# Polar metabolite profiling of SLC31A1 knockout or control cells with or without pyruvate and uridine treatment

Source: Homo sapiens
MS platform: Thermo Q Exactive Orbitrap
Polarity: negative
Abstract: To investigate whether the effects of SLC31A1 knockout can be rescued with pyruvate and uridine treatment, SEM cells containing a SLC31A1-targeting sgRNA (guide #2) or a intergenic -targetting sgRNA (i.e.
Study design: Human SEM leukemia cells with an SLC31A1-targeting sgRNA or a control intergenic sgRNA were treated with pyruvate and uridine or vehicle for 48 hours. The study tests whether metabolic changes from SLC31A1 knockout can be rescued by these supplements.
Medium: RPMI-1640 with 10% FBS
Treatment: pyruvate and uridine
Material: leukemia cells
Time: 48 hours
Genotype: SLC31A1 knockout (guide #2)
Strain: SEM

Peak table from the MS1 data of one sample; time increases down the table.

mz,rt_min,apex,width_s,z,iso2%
154.995,7.09,1.5e5,10,-,-
124.040,7.09,1.4e5,27,-,-
131.024,7.09,1.3e5,18,-,-
197.996,7.09,1.1e5,7,-,-
296.476,7.09,1.1e5,12,-,-
368.983,7.09,1.0e5,16,-,-
112.988,7.12,6.9e5,52,-,-
397.042,7.12,2.5e5,15,1,-
77.013,7.12,1.6e5,16,-,-
181.062,7.12,1.5e5,21,-,-
382.984,7.12,1.1e5,22,-,-
178.044,7.12,1.0e5,10,-,-
535.143,7.12,9.4e4,10,-,-
232.007,7.12,9.1e4,7,-,-
286.060,7.12,8.5e4,28,-,-
265.057,7.14,9.2e5,29,1,-
241.021,7.14,4.3e5,14,-,-
150.002,7.14,4.0e5,19,-,-
255.062,7.14,3.6e5,21,-,-
381.991,7.14,2.1e5,39,-,-
197.031,7.14,2.1e5,10,-,-
343.067,7.14,1.3e5,23,-,-
198.986,7.14,1.2e5,9,-,-
246.062,7.14,1.1e5,16,-,-
241.036,7.14,1.1e5,36,-,-
100.004,7.14,9.8e4,6,-,-
283.046,7.14,8.3e4,10,-,-
276.073,7.16,1.1e5,34,-,-
141.019,7.17,1.0e6,36,-,-
230.011,7.17,9.8e5,13,1,-
108.004,7.17,2.6e5,21,-,-
167.005,7.17,2.5e5,19,-,-
143.035,7.17,2.4e5,37,-,-
385.089,7.17,1.5e5,18,-,-
244.055,7.17,1.4e5,7,-,-
188.025,7.17,1.4e5,6,-,-
157.014,7.17,1.3e5,27,-,-
171.103,7.17,1.0e5,12,-,-
186.041,7.17,9.9e4,7,-,-
254.015,7.17,9.2e4,7,-,-
